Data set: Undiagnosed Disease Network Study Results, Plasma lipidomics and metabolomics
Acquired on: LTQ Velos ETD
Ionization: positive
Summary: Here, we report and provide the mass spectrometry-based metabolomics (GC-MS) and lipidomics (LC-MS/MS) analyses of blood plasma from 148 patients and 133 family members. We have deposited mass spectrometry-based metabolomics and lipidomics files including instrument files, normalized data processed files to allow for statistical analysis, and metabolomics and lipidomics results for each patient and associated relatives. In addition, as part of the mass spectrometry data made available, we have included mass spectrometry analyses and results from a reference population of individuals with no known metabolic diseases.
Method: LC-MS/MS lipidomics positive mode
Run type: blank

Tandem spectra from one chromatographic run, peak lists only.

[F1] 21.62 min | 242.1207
mz,intensity
163.211,6
181.932,100
183.017,15
196.110,5
214.187,6
223.238,5
224.127,18
225.086,5

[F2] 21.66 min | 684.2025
mz,intensity
149.045,32
207.032,9
221.085,48
225.043,32
239.095,17
266.999,10
281.052,19
285.010,20
299.062,15
341.018,100
355.070,75
359.029,83
400.985,16
429.089,44

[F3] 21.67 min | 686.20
mz,intensity
149.045,60
221.085,71
225.043,48
341.018,90
342.018,51
343.016,100
355.070,64
356.070,36
357.067,71
359.029,76
360.029,43
361.026,89
430.090,27
431.087,60

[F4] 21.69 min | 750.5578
mz,intensity
357.380,19
582.268,49
614.456,19
663.378,100
670.540,21
690.420,34
692.603,20
709.466,50
714.463,28
715.467,32
732.555,95
733.464,40
734.400,19
741.397,32

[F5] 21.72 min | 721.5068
mz,intensity
283.296,14
321.198,12
591.413,26
605.326,18
606.625,20
633.302,19
643.404,11
660.761,15
661.412,84
663.480,33
685.393,29
694.636,12
703.409,100
704.466,55

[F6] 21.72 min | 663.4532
mz,intensity
395.265,8
439.204,6
440.207,10
495.267,37
496.270,100
551.329,21
552.333,86
608.396,30
647.548,9

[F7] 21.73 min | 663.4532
mz,intensity
551.279,6
552.291,24
607.501,19
608.358,100
629.457,10
646.518,7
647.475,8

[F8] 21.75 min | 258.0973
mz,intensity
128.073,7
129.037,7
151.194,7
153.078,13
155.202,10
182.046,21
184.056,7
190.126,6
198.236,22
199.107,68
213.237,11
216.043,13
240.300,83
241.281,100

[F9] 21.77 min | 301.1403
mz,intensity
121.116,6
153.011,8
169.219,7
192.915,4
199.168,13
211.058,9
240.177,100
259.023,14
259.900,5
269.267,6
283.160,27

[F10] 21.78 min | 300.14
mz,intensity
113.922,10
171.025,11
181.152,16
212.187,11
222.948,13
240.218,31
240.837,13
242.062,21
247.193,11
258.136,38
265.129,11
273.021,29
282.147,100
283.249,78

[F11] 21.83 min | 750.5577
mz,intensity
416.411,15
582.325,21
661.951,12
663.455,100
689.658,14
690.492,25
692.388,22
709.545,42
714.684,18
715.598,22
722.388,14
731.598,28
732.511,98
733.576,44

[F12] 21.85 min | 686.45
mz,intensity
340.943,14
342.931,14
354.962,9
357.043,13
428.961,47
430.014,38
430.999,100
627.522,8
628.607,8
656.199,11
657.341,13
667.519,14
668.377,50
669.372,63

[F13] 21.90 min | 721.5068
mz,intensity
517.356,18
563.456,16
633.515,25
636.073,22
647.530,29
661.521,85
663.405,25
685.607,59
686.551,23
694.732,18
702.645,41
703.584,100
704.478,83
712.602,22

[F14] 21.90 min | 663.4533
mz,intensity
395.265,8
439.204,7
440.207,11
495.266,42
496.270,100
551.329,22
552.333,88
608.396,30
629.537,4
647.547,12

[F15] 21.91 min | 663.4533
mz,intensity
551.299,7
552.267,23
607.540,21
608.331,100
629.487,13
646.530,8
647.444,11

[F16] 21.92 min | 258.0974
mz,intensity
141.099,5
143.125,10
184.080,5
185.207,11
190.116,24
198.927,57
212.140,6
212.990,15
216.082,12
226.238,6
235.921,7
240.163,55
241.106,100
241.813,5

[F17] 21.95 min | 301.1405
mz,intensity
159.156,19
171.031,30
176.921,64
179.104,22
187.236,31
201.194,19
213.186,23
232.870,26
245.120,46
255.147,86
259.214,23
265.856,25
283.165,100
284.258,70

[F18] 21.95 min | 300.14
mz,intensity
101.069,18
139.168,8
166.861,10
168.097,13
169.091,8
197.860,16
240.098,59
253.049,19
256.175,10
259.114,31
263.943,22
264.961,25
282.204,100
283.160,48

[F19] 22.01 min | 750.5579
mz,intensity
499.105,13
582.298,20
604.996,15
663.533,45
665.453,18
675.624,14
687.610,16
690.813,17
692.278,31
709.516,28
714.492,21
715.649,32
732.469,100
733.609,23

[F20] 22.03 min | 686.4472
mz,intensity
340.980,11
343.053,10
354.998,13
357.115,14
429.019,34
430.038,25
431.029,77
627.607,12
628.498,8
656.450,19
657.393,18
667.771,19
668.498,66
669.402,100

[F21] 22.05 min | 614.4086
mz,intensity
415.246,20
553.495,4
554.338,10
555.651,4
563.363,5
572.401,6
578.477,6
579.354,28
584.339,13
585.452,6
595.595,9
596.463,38
597.417,100

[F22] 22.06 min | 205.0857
mz,intensity
104.070,9
105.074,8
163.928,6
163.968,88
167.216,5
182.062,6
182.964,12
191.191,7
205.086,100

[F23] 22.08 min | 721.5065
mz,intensity
591.242,8
606.773,17
636.397,10
647.586,7
661.368,42
663.538,12
675.469,8
679.446,7
685.493,18
686.409,9
703.165,26
703.842,28
704.522,32
721.513,100

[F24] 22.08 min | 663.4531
mz,intensity
395.265,11
439.204,7
440.207,11
495.266,39
496.270,100
551.329,21
552.333,92
608.396,30
629.536,4
647.547,12

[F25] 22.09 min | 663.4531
mz,intensity
551.311,7
552.273,24
607.495,21
608.344,100
629.463,14
646.515,10
647.454,11

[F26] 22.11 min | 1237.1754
mz,intensity
1012.303,8
1013.115,10
1027.122,9
1100.926,80
1114.139,9
1114.999,48
1130.858,10
1188.916,100
1201.713,5
1202.943,72
1203.707,4
1205.062,15
1220.102,12
1220.882,13

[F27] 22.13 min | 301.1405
mz,intensity
99.998,14
149.037,7
165.112,12
222.937,7
240.259,100
241.218,13
242.071,9
243.184,7
244.916,24
259.011,9
259.969,13
270.145,6
273.254,14
283.244,43

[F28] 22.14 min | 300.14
mz,intensity
98.134,11
138.960,6
143.984,16
170.055,13
171.170,13
239.940,36
241.155,15
246.270,16
254.266,8
258.962,20
263.792,7
272.230,12
276.997,36
283.240,100

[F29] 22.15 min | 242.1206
mz,intensity
181.882,100
182.856,9
199.995,11
224.042,14
225.073,7

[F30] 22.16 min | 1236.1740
mz,intensity
1011.931,14
1025.953,13
1099.089,13
1100.055,51
1113.978,68
1129.312,20
1129.996,58
1187.251,14
1188.109,100
1201.477,14
1202.104,42
1203.992,28
1219.073,10
1219.994,18

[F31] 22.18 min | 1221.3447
mz,intensity
282.992,7
301.290,6
341.084,16
355.208,21
429.133,10
430.339,16
503.255,12
825.950,9
970.755,7
1171.103,7
1183.953,13
1186.042,23
1187.210,100
1203.827,16

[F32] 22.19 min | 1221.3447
mz,intensity
281.093,18
282.209,25
283.012,12
325.091,15
372.241,12
429.079,13
503.119,21
504.141,12
519.215,26
702.897,13
969.539,13
1088.835,14
1184.947,15
1186.177,100

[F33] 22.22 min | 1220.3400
mz,intensity
280.918,25
345.127,13
355.005,31
374.365,16
429.019,44
907.260,13
943.973,15
1122.543,13
1142.816,12
1159.439,14
1162.731,25
1176.786,19
1185.110,100
1203.694,16

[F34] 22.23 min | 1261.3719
mz,intensity
505.261,21
789.560,6
867.724,17
899.697,18
977.563,9
1028.932,8
1153.206,21
1200.888,8
1204.148,25
1210.653,29
1222.547,43
1243.473,100

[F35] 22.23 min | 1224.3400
mz,intensity
325.871,51
355.190,53
356.022,28
356.984,26
970.630,37
975.805,25
979.896,40
1094.945,48
1166.305,29
1174.034,47
1186.807,28
1188.347,100
1189.344,80
1206.699,98

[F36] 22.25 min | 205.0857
mz,intensity
104.071,11
104.123,5
105.073,8
119.968,5
119.979,8
125.962,5
140.954,6
145.886,5
163.969,91
182.965,13
205.086,100

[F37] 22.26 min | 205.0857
mz,intensity
104.063,6
149.011,96
163.988,100

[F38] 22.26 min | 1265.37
mz,intensity
593.400,18
616.877,24
783.786,14
853.707,11
981.028,13
1030.404,39
1039.492,15
1129.972,36
1180.073,28
1206.162,19
1218.031,35
1226.674,33
1247.484,100
1249.240,38

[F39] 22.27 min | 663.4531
mz,intensity
140.967,5
395.265,10
439.203,9
440.207,16
495.266,41
496.269,100
551.329,15
552.333,61
608.396,14
647.547,9

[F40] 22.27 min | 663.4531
mz,intensity
551.263,7
552.272,26
607.441,17
608.332,100
629.463,16
646.497,11
647.429,15

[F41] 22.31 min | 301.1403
mz,intensity
102.064,27
134.982,10
136.984,17
155.075,15
201.022,11
206.191,10
209.213,12
210.249,13
240.194,100
241.114,30
245.109,47
255.165,53
283.094,83
283.931,35

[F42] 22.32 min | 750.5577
mz,intensity
652.596,38
659.742,22
663.408,81
686.670,21
690.497,46
692.551,24
708.074,30
709.565,42
715.498,36
718.823,27
723.567,23
731.700,27
732.517,100
733.480,53

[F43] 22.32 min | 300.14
mz,intensity
86.994,7
128.049,17
139.158,12
152.118,15
171.000,19
200.103,16
222.240,12
240.266,32
241.059,12
247.176,10
259.268,8
265.241,24
282.297,100
283.273,80

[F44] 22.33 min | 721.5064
mz,intensity
591.313,33
636.471,14
661.389,85
663.085,79
663.954,17
665.654,15
675.530,20
685.508,48
686.543,14
694.072,17
694.820,16
702.650,42
703.512,100
704.494,94

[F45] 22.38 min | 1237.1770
mz,intensity
1025.908,12
1027.015,18
1100.143,11
1100.977,61
1114.032,9
1114.971,31
1178.743,11
1187.809,9
1188.922,100
1202.955,40
1204.343,9
1205.056,53
1219.994,26
1220.959,40

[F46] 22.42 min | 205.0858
mz,intensity
104.069,13
148.985,83
163.881,100

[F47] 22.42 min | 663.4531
mz,intensity
140.967,4
395.265,15
439.203,7
440.207,12
495.266,41
496.270,100
551.329,21
552.333,92
608.396,31
629.536,7
647.547,17

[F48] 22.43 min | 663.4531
mz,intensity
551.354,6
552.328,24
607.507,18
608.396,100
629.517,19
646.570,12
647.507,15

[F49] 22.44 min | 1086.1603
mz,intensity
965.785,37
1026.880,6
1053.884,100
1069.005,10
1070.097,38

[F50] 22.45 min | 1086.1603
mz,intensity
876.955,7
965.060,40
1025.797,5
1052.533,16
1053.176,100
1068.170,25
1069.016,51

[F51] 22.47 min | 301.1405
mz,intensity
107.945,14
123.027,8
134.955,19
147.192,13
162.103,7
163.059,17
170.932,22
173.029,15
198.144,9
240.259,100
241.241,11
260.047,7
283.014,64
284.241,40

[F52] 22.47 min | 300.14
mz,intensity
93.045,7
126.064,14
130.064,16
138.990,20
213.005,9
225.145,20
230.963,12
240.102,25
241.944,8
254.212,19
259.004,7
264.021,8
282.114,88
283.174,100

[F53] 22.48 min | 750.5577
mz,intensity
581.236,13
582.313,16
652.421,12
663.352,57
689.488,15
690.594,40
692.429,24
709.427,28
714.380,14
715.524,69
720.688,11
731.729,21
732.491,100
733.573,40

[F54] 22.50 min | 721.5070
mz,intensity
465.286,14
475.447,11
605.341,13
606.683,16
633.630,11
661.317,75
663.313,16
673.461,10
675.627,11
685.546,17
694.755,14
702.604,19
703.638,100
704.519,46

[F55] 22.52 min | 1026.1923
mz,intensity
147.066,15
149.045,70
221.084,41
281.051,15
341.014,13
359.028,13
400.983,23
460.951,24
534.969,38
594.938,55
654.906,25
668.954,19
728.923,100
742.972,22

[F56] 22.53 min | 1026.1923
mz,intensity
816.887,5
830.835,6
904.903,52
992.407,15
993.011,100
1008.944,14

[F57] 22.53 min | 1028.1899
mz,intensity
906.029,8
906.997,33
994.939,100
1010.425,6
1011.151,11

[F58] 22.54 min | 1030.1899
mz,intensity
821.089,4
906.995,6
908.180,11
909.135,34
996.016,12
997.098,100
1011.847,6
1012.968,17

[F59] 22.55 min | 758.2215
mz,intensity
147.066,16
149.045,62
221.085,51
225.043,29
239.095,16
281.052,100
285.010,12
299.062,77
341.018,71
344.977,17
355.071,50
359.029,58
415.038,64
429.089,20

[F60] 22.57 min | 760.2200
mz,intensity
149.045,94
221.085,59
225.043,39
281.051,100
283.049,48
299.062,74
301.060,39
341.018,56
343.016,46
355.070,38
359.029,47
361.027,38
415.037,40
417.035,52
